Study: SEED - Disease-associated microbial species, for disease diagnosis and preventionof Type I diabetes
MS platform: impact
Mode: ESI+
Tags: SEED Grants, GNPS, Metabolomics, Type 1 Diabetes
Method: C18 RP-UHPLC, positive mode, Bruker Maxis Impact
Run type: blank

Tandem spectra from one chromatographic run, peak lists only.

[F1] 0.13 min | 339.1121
over 30%	337.106
5 to 30%	105.034, 258.964, 290.906, 339.116
up to 5%	198.996, 260.910, 299.903, 308.907

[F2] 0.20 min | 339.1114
over 30%	337.106
5 to 30%	105.035, 163.075, 258.963, 290.902, 295.917, 308.910, 313.930
up to 5%	269.924, 299.904

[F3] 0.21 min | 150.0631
over 30%	105.035
5 to 30%	77.038, 95.049, 134.942

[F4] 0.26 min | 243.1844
over 30%	102.091, 123.117
5 to 30%	81.070, 84.081, 128.108, 145.050, 202.108

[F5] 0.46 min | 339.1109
over 30%	337.105
5 to 30%	105.032, 258.962, 296.919, 308.908, 339.110
up to 5%	163.074

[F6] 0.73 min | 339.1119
over 30%	337.107
5 to 30%	258.964, 308.909
up to 5%	296.922

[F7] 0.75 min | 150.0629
over 30%	105.034
5 to 30%	77.037, 95.050, 99.003, 106.035

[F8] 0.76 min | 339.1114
over 30%	337.106
5 to 30%	105.033, 163.076, 258.964, 276.976, 308.908
up to 5%	269.919, 290.896, 299.901, 314.926

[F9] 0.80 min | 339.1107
over 30%	337.105
5 to 30%	163.074, 258.964, 308.909
up to 5%	269.922

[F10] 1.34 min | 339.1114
over 30%	337.105
5 to 30%	105.036, 258.962, 299.903
up to 5%	270.918, 308.905, 339.112

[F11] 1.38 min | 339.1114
over 30%	337.106
5 to 30%	105.034, 163.076, 258.965, 269.916, 270.923, 290.900, 294.918, 308.907, 339.116

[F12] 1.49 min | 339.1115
over 30%	337.105
5 to 30%	105.034, 163.075, 258.962, 269.921, 290.899, 299.902, 308.909

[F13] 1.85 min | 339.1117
over 30%	337.105
5 to 30%	105.032, 258.965, 276.975, 290.898, 296.916, 308.903, 339.114
up to 5%	312.929

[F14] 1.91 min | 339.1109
over 30%	337.105
5 to 30%	105.034, 163.075, 258.963, 290.901, 294.919, 308.911, 339.112
up to 5%	270.923, 312.928

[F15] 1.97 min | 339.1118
over 30%	337.106
5 to 30%	105.035, 163.077, 258.960, 290.895
up to 5%	198.997, 252.912, 269.924, 294.916, 308.907

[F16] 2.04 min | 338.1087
over 30%	258.963, 294.919, 308.906, 312.930, 338.109
5 to 30%	215.020, 233.969, 276.907, 276.975, 299.904

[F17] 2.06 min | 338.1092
over 30%	258.963, 294.919, 308.907, 312.927, 338.109
5 to 30%	215.024, 276.909, 290.895, 299.907, 313.930

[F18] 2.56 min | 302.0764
over 30%	145.061, 230.931, 248.941, 266.949, 302.077
5 to 30%	212.922, 226.025, 232.929, 234.956, 249.942

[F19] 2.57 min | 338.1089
over 30%	294.919, 312.930, 338.108
5 to 30%	258.964, 276.909, 276.974, 279.087, 290.900, 296.917, 308.908

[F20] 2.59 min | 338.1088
over 30%	294.915, 312.928, 338.110
5 to 30%	258.963, 276.914, 290.901, 295.925, 308.909, 314.926, 317.936

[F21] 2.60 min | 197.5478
over 30%	108.046, 156.971, 174.984, 176.981, 180.045
5 to 30%	93.058, 107.061, 138.964, 156.011, 194.991

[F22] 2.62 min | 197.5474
over 30%	108.044, 156.974, 174.984, 176.980, 180.045
5 to 30%	92.050, 93.057, 107.060, 138.965, 156.013

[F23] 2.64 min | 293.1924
over 30%	102.091, 123.117, 145.050, 202.108
5 to 30%	81.069, 101.023, 124.122, 128.109, 193.140, 258.964

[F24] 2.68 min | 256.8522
over 30%	234.950, 252.957
5 to 30%	102.091, 123.116, 145.050, 158.929, 198.934, 202.108, 216.941, 235.951

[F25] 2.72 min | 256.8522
over 30%	102.091, 123.117, 145.050, 202.108, 234.952
5 to 30%	81.070, 84.081, 128.107, 236.949, 252.959

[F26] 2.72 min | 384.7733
over 30%	102.091, 123.116, 202.106
5 to 30%	81.070, 84.081, 103.092, 128.108, 145.052, 284.184, 384.770

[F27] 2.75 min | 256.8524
over 30%	102.091, 145.049, 234.953
5 to 30%	81.070, 84.080, 99.044, 123.117, 128.106, 202.108, 252.961

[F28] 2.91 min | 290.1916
over 30%	102.092, 123.117, 145.050, 202.107
5 to 30%	81.068, 84.081, 99.044, 146.053, 203.108, 228.122

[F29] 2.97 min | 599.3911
over 30%	102.091, 216.125, 599.390
5 to 30%	123.117, 202.108, 217.128, 298.201, 302.196, 385.272, 416.230

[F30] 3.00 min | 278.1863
over 30%	234.953
5 to 30%	123.117, 145.049, 198.932, 202.108, 216.942, 235.951, 236.951, 252.962
up to 5%	171.126

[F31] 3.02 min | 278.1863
over 30%	234.953, 252.963
5 to 30%	99.044, 123.117, 145.049, 198.934, 202.107, 216.941, 235.952, 236.950

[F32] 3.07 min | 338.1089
over 30%	258.961, 294.917, 312.930, 338.109
5 to 30%	123.116, 259.966, 276.907, 295.918, 308.912, 314.930

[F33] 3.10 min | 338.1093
over 30%	294.918, 312.929, 338.109
5 to 30%	215.023, 258.961, 259.968, 276.911, 276.976, 296.916, 308.910

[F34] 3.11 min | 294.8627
over 30%	81.070, 102.091, 123.117, 145.050, 159.067, 202.107, 216.124
5 to 30%	84.081, 99.045, 258.963

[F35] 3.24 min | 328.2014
over 30%	123.117, 145.050, 202.108
5 to 30%	84.080, 99.044, 102.092, 149.060, 159.067, 203.113, 216.124

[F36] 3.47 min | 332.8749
over 30%	105.034, 149.060, 202.109, 216.124
5 to 30%	123.117, 143.095, 145.051, 159.065, 250.939, 294.918

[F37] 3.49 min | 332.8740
over 30%	105.033, 149.059
5 to 30%	123.117, 145.050, 150.063, 159.067, 202.109, 216.124, 294.918, 299.902

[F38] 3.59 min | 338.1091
over 30%	258.964, 294.920, 338.111
5 to 30%	258.912, 269.923, 276.907, 290.900, 310.913, 312.928, 313.935

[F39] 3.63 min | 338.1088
over 30%	294.916, 312.926, 338.112
5 to 30%	215.024, 258.963, 276.971, 286.935, 290.898, 308.908, 314.925

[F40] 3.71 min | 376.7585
over 30%	149.061
5 to 30%	102.092, 105.034, 123.117, 125.097, 150.063, 202.109, 284.183, 308.904

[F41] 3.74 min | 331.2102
over 30%	105.034, 149.060, 331.211
5 to 30%	115.038, 150.064, 250.938, 290.900, 308.905, 329.193
up to 5%	106.038

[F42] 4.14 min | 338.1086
over 30%	294.916, 312.928, 338.111
5 to 30%	105.034, 258.963, 276.911, 276.974, 290.899, 295.919, 308.908

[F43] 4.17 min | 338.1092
over 30%	294.920, 338.109
5 to 30%	198.996, 258.964, 312.933, 313.927, 314.923

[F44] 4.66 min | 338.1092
over 30%	294.919, 338.105
5 to 30%	258.966, 259.962, 276.909, 290.897, 308.908, 312.929, 313.931

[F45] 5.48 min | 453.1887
over 30%	453.189
5 to 30%	149.060, 370.884
up to 5%	135.080

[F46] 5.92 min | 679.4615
over 30%	365.138, 679.460
5 to 30%	337.106, 366.142
up to 5%	338.107

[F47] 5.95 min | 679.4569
over 30%	337.105, 365.137, 679.460
5 to 30%	338.108, 366.140

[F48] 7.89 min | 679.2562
over 30%	365.136, 677.483
5 to 30%	337.106, 365.090, 366.139
up to 5%	338.107

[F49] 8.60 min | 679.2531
over 30%	337.105, 365.136
5 to 30%	338.112, 366.136

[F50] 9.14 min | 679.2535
over 30%	337.104, 365.137
5 to 30%	338.110, 366.141

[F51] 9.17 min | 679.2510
over 30%	337.107, 365.138
5 to 30%	338.108, 366.141

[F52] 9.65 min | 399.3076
over 30%	399.309
5 to 30%	129.988
up to 5%	337.107

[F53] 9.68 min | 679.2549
over 30%	337.105, 365.136
5 to 30%	226.952, 338.111, 366.139

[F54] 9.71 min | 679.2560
over 30%	337.106, 365.138
5 to 30%	338.107, 366.139
up to 5%	158.965, 226.952

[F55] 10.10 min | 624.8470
over 30%	622.029
5 to 30%	158.965, 216.924, 226.952, 540.004, 623.033
up to 5%	558.016

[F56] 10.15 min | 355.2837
over 30%	355.284
5 to 30%	80.948, 90.977, 158.965

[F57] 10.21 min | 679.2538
over 30%	337.106, 365.138
5 to 30%	216.927, 226.952, 338.110, 366.140
up to 5%	158.964, 270.980

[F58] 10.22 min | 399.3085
over 30%	399.310
5 to 30%	129.988
up to 5%	337.105

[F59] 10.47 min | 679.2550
over 30%	337.105, 365.138
5 to 30%	226.952, 338.108, 366.142
up to 5%	216.924

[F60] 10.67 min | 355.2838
over 30%	355.284
5 to 30%	90.977, 158.964

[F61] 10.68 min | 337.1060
over 30%	337.105
5 to 30%	335.186

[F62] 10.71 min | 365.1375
over 30%	90.977, 158.965, 365.137
5 to 30%	226.952

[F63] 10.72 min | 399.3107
over 30%	399.309
5 to 30%	90.975, 129.988

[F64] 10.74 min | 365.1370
over 30%	90.976, 158.964, 365.137
5 to 30%	226.953, 243.097

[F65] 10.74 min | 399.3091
over 30%	399.309
5 to 30%	129.988, 337.115
up to 5%	397.285

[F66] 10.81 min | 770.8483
over 30%	226.952
5 to 30%	90.977, 158.964, 294.940, 362.927, 430.912, 768.284
up to 5%	226.914, 227.954

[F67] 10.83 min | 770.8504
over 30%	226.952
5 to 30%	90.976, 158.965, 362.927, 430.916
up to 5%	768.522

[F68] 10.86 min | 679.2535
over 30%	337.105, 365.138
5 to 30%	90.977, 158.965, 226.953, 338.105, 366.141
up to 5%	270.979

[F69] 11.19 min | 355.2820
over 30%	355.284
5 to 30%	80.947, 90.976, 158.967
up to 5%	353.227

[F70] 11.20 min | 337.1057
over 30%	337.105
5 to 30%	335.182
up to 5%	135.004

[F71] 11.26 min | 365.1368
over 30%	90.977, 158.964, 365.137
5 to 30%	226.952, 243.100
up to 5%	105.034

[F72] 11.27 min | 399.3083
over 30%	129.987, 399.310
5 to 30%	90.976, 158.965
up to 5%	397.296

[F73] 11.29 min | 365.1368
over 30%	90.977, 158.964, 365.135
5 to 30%	226.951

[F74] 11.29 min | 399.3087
over 30%	399.309
5 to 30%	129.988
up to 5%	197.975, 337.103

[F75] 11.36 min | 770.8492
over 30%	226.952
5 to 30%	158.964, 227.956, 362.927, 430.912
up to 5%	90.976, 294.939

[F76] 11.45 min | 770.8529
over 30%	226.952
5 to 30%	90.975, 158.965, 227.957, 294.940, 362.926, 430.914

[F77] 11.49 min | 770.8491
over 30%	226.952
5 to 30%	90.976, 158.964, 294.944, 362.927, 430.915

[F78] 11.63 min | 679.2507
over 30%	337.105, 365.137
5 to 30%	158.965, 226.953, 338.108, 366.141, 367.148

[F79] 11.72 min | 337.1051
over 30%	337.104
5 to 30%	335.185
up to 5%	62.983, 130.991, 135.003

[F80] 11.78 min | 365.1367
over 30%	90.976, 158.965, 365.139
5 to 30%	226.953
up to 5%	243.100

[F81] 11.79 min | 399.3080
over 30%	399.307
5 to 30%	129.988
up to 5%	85.997, 158.966

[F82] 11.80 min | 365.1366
over 30%	90.977, 158.965, 365.137
5 to 30%	226.951, 243.104

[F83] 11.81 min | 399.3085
over 30%	399.309
5 to 30%	90.976, 129.987
up to 5%	158.966, 397.297

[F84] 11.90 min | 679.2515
over 30%	337.107, 365.137
5 to 30%	158.965, 226.951, 338.109, 366.141
up to 5%	367.142

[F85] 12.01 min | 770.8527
over 30%	226.952
5 to 30%	90.978, 158.965, 294.941, 362.926, 430.915

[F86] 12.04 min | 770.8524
over 30%	226.952
5 to 30%	90.977, 158.965, 294.941, 362.926, 430.913
up to 5%	227.957

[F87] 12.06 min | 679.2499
over 30%	337.107, 365.136
5 to 30%	158.965, 226.951, 338.108, 366.139
up to 5%	90.976, 135.003, 265.963, 270.980
